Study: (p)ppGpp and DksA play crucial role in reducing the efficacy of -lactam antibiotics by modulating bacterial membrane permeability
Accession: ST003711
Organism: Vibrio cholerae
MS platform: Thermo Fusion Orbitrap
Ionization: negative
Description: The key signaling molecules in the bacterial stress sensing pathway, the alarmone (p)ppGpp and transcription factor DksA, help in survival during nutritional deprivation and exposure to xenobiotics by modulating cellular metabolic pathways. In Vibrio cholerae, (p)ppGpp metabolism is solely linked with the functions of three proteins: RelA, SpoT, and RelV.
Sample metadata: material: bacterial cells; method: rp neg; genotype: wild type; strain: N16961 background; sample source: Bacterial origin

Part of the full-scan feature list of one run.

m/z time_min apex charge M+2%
236.979 9.06 1.6e4 - -
359.993 9.06 1.5e4 - -
537.901 9.06 1.4e4 - -
144.923 9.06 1.2e4 - -
325.907 9.06 9.7e3 - -
272.997 9.09 3.2e4 - -
286.992 9.09 2.4e4 - -
401.042 9.09 2.1e4 - -
317.023 9.09 1.7e4 - -
429.037 9.09 1.7e4 - -
375.026 9.09 1.5e4 - -
215.922 9.09 1.5e4 - -
321.014 9.09 1.4e4 - -
397.031 9.09 1.4e4 - -
507.028 9.09 1.0e4 - -
328.904 9.09 9.4e3 - -
162.982 9.12 3.1e4 - -
312.990 9.12 2.9e4 - -
307.019 9.12 2.7e4 - -
404.981 9.12 2.5e4 - -
319.019 9.12 2.4e4 - -
398.989 9.12 2.1e4 - -
292.983 9.12 2.0e4 - -
342.984 9.12 2.0e4 - -
295.002 9.12 1.9e4 - -
214.994 9.12 1.8e4 - -
391.897 9.12 1.8e4 - -
366.984 9.12 1.7e4 - -
299.012 9.12 1.7e4 - -
318.999 9.12 1.7e4 - -
427.021 9.12 1.7e4 - -
359.013 9.12 1.5e4 - -
551.016 9.12 1.0e4 - -
537.001 9.12 1.0e4 - -
335.014 9.14 3.5e4 - -
258.981 9.14 3.3e4 - -
347.014 9.14 2.1e4 - -
353.025 9.14 2.1e4 - -
293.003 9.14 1.9e4 - -
313.009 9.14 1.8e4 - -
296.890 9.14 1.7e4 - -
339.025 9.14 1.7e4 - -
372.974 9.14 1.5e4 - -
578.869 9.14 1.3e4 - -
352.912 9.14 1.3e4 - -
402.985 9.14 1.3e4 - -
406.996 9.17 3.1e4 - -
401.926 9.17 3.1e4 - -
497.024 9.17 2.7e4 - -
296.978 9.17 2.7e4 - -
321.211 9.17 2.1e4 - -
403.021 9.17 2.0e4 - -
465.054 9.17 1.5e4 - -
360.974 9.17 1.2e4 - -
327.024 9.17 1.0e4 - -
436.987 9.20 3.3e4 - -
445.011 9.20 2.2e4 - -
376.904 9.20 1.2e4 - -
565.031 9.20 9.6e3 - -
317.003 9.23 3.5e4 - -
399.026 9.23 2.4e4 - -
577.031 9.23 1.8e4 - -
435.027 9.23 1.7e4 - -
178.994 9.23 1.5e4 - -
415.058 9.23 1.1e4 - -
365.004 9.26 3.0e4 - -
310.993 9.26 2.4e4 - -
433.048 9.26 1.9e4 - -
448.987 9.26 1.9e4 - -
477.038 9.26 1.4e4 - -
463.002 9.29 2.9e4 - -
366.999 9.29 2.8e4 - -
377.004 9.29 2.8e4 - -
357.015 9.29 2.5e4 - -
339.005 9.29 2.4e4 - -
349.009 9.29 1.8e4 - -
391.020 9.29 1.4e4 - -
527.034 9.29 1.2e4 - -
491.034 9.29 1.1e4 - -
449.023 9.32 3.5e4 - -
547.021 9.32 3.1e4 - -
421.011 9.32 2.8e4 - -
481.029 9.32 2.7e4 - -
393.016 9.32 2.7e4 - -
329.233 9.32 2.2e4 - -
401.022 9.32 2.2e4 - -
381.015 9.32 2.0e4 - -
312.992 9.32 2.0e4 - -
368.999 9.32 1.9e4 - -
457.029 9.32 1.9e4 - -
411.026 9.32 1.8e4 - -
308.978 9.32 1.5e4 - -
489.018 9.32 1.2e4 - -
397.010 9.35 3.3e4 - -
533.042 9.35 3.2e4 - -
488.999 9.35 3.1e4 - -
394.994 9.35 2.9e4 - -
439.001 9.35 2.8e4 - -
431.032 9.35 2.4e4 - -
424.986 9.35 2.3e4 - -
453.018 9.35 2.3e4 - -
362.988 9.35 2.3e4 - -
561.036 9.35 2.2e4 - -
529.030 9.35 2.2e4 - -
345.015 9.35 2.0e4 - -
425.023 9.35 1.9e4 - -
454.978 9.35 1.9e4 - -
467.033 9.35 1.8e4 - -
369.015 9.35 1.8e4 - -
92.928 9.35 1.8e4 - -
330.982 9.35 1.8e4 - -
479.034 9.35 1.8e4 - -
463.039 9.35 1.7e4 - -
379.020 9.35 1.5e4 - -
543.046 9.35 1.5e4 - -
280.985 9.35 1.1e4 - -
471.008 9.38 3.1e4 - -
429.017 9.38 3.1e4 - -
392.980 9.38 3.0e4 - -
290.987 9.38 3.0e4 - -
363.006 9.38 2.7e4 - -
483.045 9.38 2.6e4 - -
515.051 9.38 2.2e4 - -
298.976 9.38 1.5e4 - -
484.988 9.38 1.4e4 - -
459.027 9.38 1.3e4 - -
416.981 9.38 1.2e4 - -
559.041 9.38 1.1e4 - -
356.996 9.41 3.1e4 - -
406.976 9.44 2.4e4 - -
336.973 9.44 1.7e4 - -
461.023 9.47 1.9e4 - -
389.021 9.47 1.3e4 - -
364.985 9.50 2.7e4 - -
331.000 9.50 2.3e4 - -
342.980 9.50 1.6e4 - -
663.009 9.50 1.5e4 - -
421.029 9.50 1.4e4 - -
428.997 9.53 3.0e4 - -
400.985 9.53 2.9e4 - -
427.001 9.53 2.8e4 - -
475.019 9.53 2.8e4 - -
387.006 9.53 2.5e4 - -
443.013 9.53 2.4e4 - -
486.984 9.53 2.4e4 - -
547.057 9.53 2.1e4 - -
493.029 9.53 2.0e4 - -
409.010 9.53 1.9e4 - -
643.039 9.53 1.8e4 - -
556.011 9.53 1.3e4 - -
518.990 9.56 2.9e4 - -
395.014 9.56 2.2e4 - -
543.026 9.56 2.1e4 - -
525.035 9.56 1.5e4 - -
473.023 9.56 1.5e4 - -
352.984 9.59 3.4e4 - -
565.048 9.59 3.2e4 - -
404.997 9.59 2.9e4 - -
368.979 9.59 2.9e4 - -
461.004 9.59 2.8e4 - -
545.005 9.59 2.7e4 - -
513.035 9.59 2.3e4 - -
442.995 9.59 2.2e4 - -
425.005 9.59 2.2e4 - -
459.007 9.59 2.0e4 - -
441.016 9.59 1.7e4 - -
418.976 9.59 1.7e4 - -
527.051 9.59 1.5e4 - -
419.012 9.62 3.5e4 - -
615.045 9.62 3.5e4 - -
399.006 9.62 3.4e4 - -
629.024 9.62 3.1e4 - -
456.991 9.62 3.0e4 - -
503.014 9.62 2.9e4 - -
412.985 9.62 2.7e4 - -
600.993 9.62 2.7e4 - -
439.019 9.62 2.5e4 - -
679.021 9.62 2.5e4 - -
384.990 9.62 2.4e4 - -
478.994 9.62 2.4e4 - -
635.015 9.62 2.3e4 - -
693.037 9.62 2.3e4 - -
559.021 9.62 2.2e4 - -
679.057 9.62 2.2e4 - -
595.022 9.62 2.2e4 - -
631.003 9.62 1.9e4 - -
729.018 9.62 1.7e4 - -
433.028 9.62 1.7e4 - -
649.030 9.62 1.6e4 - -
413.024 9.62 1.6e4 - -
579.064 9.62 1.6e4 - -
629.060 9.62 1.6e4 - -
495.045 9.62 1.5e4 - -
563.032 9.65 3.1e4 - -
413.004 9.65 3.0e4 - -
562.995 9.65 2.9e4 - -
525.016 9.65 2.8e4 - -
647.051 9.65 2.8e4 - -
348.990 9.65 2.7e4 - -
479.014 9.65 2.7e4 - -
